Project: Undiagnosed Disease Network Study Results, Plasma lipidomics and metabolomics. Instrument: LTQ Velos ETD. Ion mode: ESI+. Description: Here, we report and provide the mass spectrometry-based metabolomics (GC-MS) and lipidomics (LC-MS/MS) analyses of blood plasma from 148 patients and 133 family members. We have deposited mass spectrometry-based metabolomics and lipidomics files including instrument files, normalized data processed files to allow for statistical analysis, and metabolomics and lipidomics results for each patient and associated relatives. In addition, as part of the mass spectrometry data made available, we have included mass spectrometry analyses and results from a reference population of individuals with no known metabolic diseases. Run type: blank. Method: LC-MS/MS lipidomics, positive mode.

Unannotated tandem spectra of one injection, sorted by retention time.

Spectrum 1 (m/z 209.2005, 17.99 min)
(121.0629, 77)
(124.1594, 73)
(139.0262, 166)
(148.9942, 504)
(151.1151, 92)
(153.1176, 160)
(166.9731, 656)
(177.1855, 72)
(182.1450, 475)
(191.1130, 999)

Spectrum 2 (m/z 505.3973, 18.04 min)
(417.3731, 143)
(420.0521, 171)
(421.2033, 138)
(431.3814, 140)
(445.4378, 355)
(447.1300, 200)
(487.3538, 999)
(488.3237, 280)
(496.9291, 850)
(497.5623, 365)

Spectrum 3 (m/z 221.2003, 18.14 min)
(125.1367, 98)
(147.1895, 101)
(161.0804, 218)
(165.0605, 112)
(175.1595, 228)
(177.1839, 69)
(179.1581, 209)
(185.1832, 74)
(193.1611, 114)
(203.1702, 999)

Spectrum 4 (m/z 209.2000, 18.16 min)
(100.0538, 130)
(139.1214, 89)
(149.0428, 351)
(151.0432, 129)
(153.1211, 85)
(163.1529, 96)
(166.9986, 311)
(181.0523, 92)
(182.1545, 242)
(191.0096, 999)

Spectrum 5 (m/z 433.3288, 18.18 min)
(85.0770, 407)
(127.0978, 726)
(141.0249, 971)
(148.9324, 260)
(275.1001, 912)
(289.1147, 999)
(293.2091, 292)
(307.1996, 245)
(415.2779, 335)
(416.2483, 287)

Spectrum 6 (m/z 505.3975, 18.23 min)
(393.3379, 87)
(421.0844, 103)
(429.3031, 67)
(445.2457, 217)
(446.2398, 82)
(447.2976, 315)
(461.3345, 125)
(487.3471, 652)
(488.4250, 220)
(497.0933, 999)

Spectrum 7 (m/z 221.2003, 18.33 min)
(132.9944, 94)
(136.9199, 83)
(151.1489, 95)
(161.0378, 143)
(163.0257, 226)
(165.1073, 97)
(175.0775, 166)
(178.9780, 198)
(203.0564, 999)
(204.1631, 72)

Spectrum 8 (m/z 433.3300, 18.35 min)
(85.0509, 388)
(99.0362, 181)
(126.9977, 679)
(141.0272, 807)
(274.9860, 999)
(289.0173, 874)
(293.0554, 298)
(307.1716, 257)
(415.2087, 305)
(416.1823, 249)

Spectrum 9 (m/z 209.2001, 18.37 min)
(135.1216, 83)
(139.1479, 82)
(149.0289, 356)
(151.0952, 91)
(153.1022, 90)
(163.1721, 130)
(167.0242, 377)
(181.1731, 102)
(182.1794, 380)
(191.0979, 999)

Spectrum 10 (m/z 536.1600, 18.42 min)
(147.0654, 105)
(149.0446, 444)
(221.0840, 141)
(223.0633, 113)
(281.0505, 999)
(299.0611, 752)
(341.0170, 162)
(344.9758, 126)
(359.0279, 128)
(415.0359, 699)

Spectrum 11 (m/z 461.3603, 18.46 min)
(85.0779, 429)
(99.0603, 450)
(141.0377, 914)
(148.9500, 140)
(155.0609, 706)
(289.1094, 999)
(303.1317, 934)
(307.2054, 467)
(321.2100, 373)
(443.4092, 153)

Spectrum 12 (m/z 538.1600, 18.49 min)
(149.0444, 572)
(281.0503, 702)
(282.0507, 311)
(283.0475, 781)
(299.0606, 530)
(300.0612, 247)
(301.0581, 640)
(343.0142, 170)
(417.0335, 999)
(505.1045, 176)

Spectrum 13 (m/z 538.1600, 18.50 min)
(281.0187, 92)
(282.0113, 45)
(282.9958, 108)
(300.9533, 26)
(504.0352, 23)
(505.0594, 373)
(521.0445, 999)

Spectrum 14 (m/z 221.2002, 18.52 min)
(133.0563, 57)
(151.1124, 54)
(161.1052, 128)
(163.1000, 253)
(175.1711, 398)
(177.0197, 98)
(179.0726, 182)
(193.1296, 77)
(203.0965, 999)
(204.1532, 64)

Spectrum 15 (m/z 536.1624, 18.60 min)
(147.0652, 123)
(149.0444, 545)
(221.0836, 133)
(281.0501, 999)
(299.0606, 800)
(326.9648, 128)
(341.0167, 151)
(344.9753, 177)
(359.0272, 139)
(415.0354, 534)

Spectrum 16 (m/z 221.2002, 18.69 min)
(109.0522, 82)
(111.0230, 125)
(123.0187, 111)
(161.0959, 320)
(163.1180, 173)
(165.0613, 93)
(175.1106, 168)
(179.1758, 336)
(193.1166, 226)
(203.1278, 999)

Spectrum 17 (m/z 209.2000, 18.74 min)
(135.1406, 107)
(139.0011, 127)
(149.0661, 514)
(151.1289, 115)
(152.1611, 194)
(153.1900, 121)
(163.1019, 105)
(167.0246, 452)
(182.1559, 512)
(191.1562, 999)

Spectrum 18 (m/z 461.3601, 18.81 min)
(85.0422, 373)
(99.0268, 438)
(141.0404, 847)
(148.9306, 128)
(155.0284, 677)
(289.0784, 999)
(303.1787, 660)
(307.1672, 353)
(321.1855, 410)
(443.2019, 102)

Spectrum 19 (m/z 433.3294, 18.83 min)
(85.0183, 417)
(127.0279, 776)
(141.0064, 823)
(148.9661, 234)
(275.0343, 999)
(289.0232, 993)
(293.1044, 317)
(307.1817, 271)
(415.2502, 267)
(416.1992, 290)

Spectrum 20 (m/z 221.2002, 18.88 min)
(123.1056, 103)
(136.0476, 81)
(150.1277, 69)
(160.9776, 220)
(163.1138, 128)
(165.0357, 98)
(175.0799, 275)
(179.1354, 144)
(193.1314, 80)
(203.0765, 999)

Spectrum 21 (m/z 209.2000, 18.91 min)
(113.1126, 71)
(139.1544, 93)
(149.0285, 438)
(151.0156, 186)
(152.0575, 173)
(153.1494, 136)
(163.1281, 189)
(166.9147, 410)
(191.0854, 999)
(192.0701, 137)

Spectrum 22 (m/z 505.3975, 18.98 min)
(420.9853, 96)
(429.3101, 113)
(443.2778, 114)
(445.1314, 406)
(447.2202, 248)
(459.3220, 107)
(469.2750, 113)
(487.2946, 801)
(488.3123, 219)
(496.9759, 999)

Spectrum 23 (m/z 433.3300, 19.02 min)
(85.0740, 384)
(99.0634, 237)
(127.0314, 869)
(141.0525, 839)
(148.9778, 313)
(275.1078, 972)
(289.0861, 999)
(293.2054, 298)
(415.3603, 322)
(416.2579, 299)

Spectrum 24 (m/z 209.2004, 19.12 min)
(135.0606, 91)
(139.0151, 149)
(149.0707, 387)
(151.1175, 95)
(163.0565, 77)
(167.0862, 410)
(181.1906, 74)
(182.1532, 227)
(191.1500, 999)
(192.2322, 100)

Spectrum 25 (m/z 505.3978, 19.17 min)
(421.2176, 133)
(445.2499, 425)
(446.2961, 156)
(447.4004, 310)
(461.3303, 178)
(470.4234, 133)
(487.4127, 823)
(488.5006, 232)
(496.8555, 999)
(497.5509, 606)

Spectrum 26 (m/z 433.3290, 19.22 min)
(85.0616, 582)
(127.0048, 812)
(141.0315, 906)
(148.9274, 324)
(275.0376, 982)
(289.1450, 999)
(293.1974, 309)
(307.2162, 254)
(415.2643, 375)
(416.1899, 374)

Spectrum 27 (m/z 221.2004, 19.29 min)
(123.0364, 110)
(133.1075, 87)
(137.0470, 99)
(161.1537, 126)
(163.1774, 229)
(165.0667, 86)
(175.1704, 451)
(178.9973, 504)
(193.1871, 190)
(203.1881, 999)

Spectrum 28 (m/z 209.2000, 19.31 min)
(123.1135, 69)
(139.1252, 158)
(148.9679, 433)
(151.0214, 132)
(153.0909, 205)
(163.1117, 129)
(167.0012, 460)
(181.1822, 96)
(191.0809, 999)
(192.1013, 140)

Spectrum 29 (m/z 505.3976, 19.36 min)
(421.1929, 174)
(431.3503, 144)
(445.3141, 357)
(447.2498, 212)
(461.1324, 141)
(469.5006, 141)
(487.5275, 883)
(488.4370, 437)
(496.8590, 999)
(497.5478, 345)

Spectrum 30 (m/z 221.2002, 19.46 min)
(137.1488, 56)
(161.0979, 206)
(161.9970, 92)
(163.1179, 253)
(165.1468, 91)
(175.1298, 317)
(179.1245, 254)
(185.2088, 68)
(193.0830, 305)
(203.1138, 999)
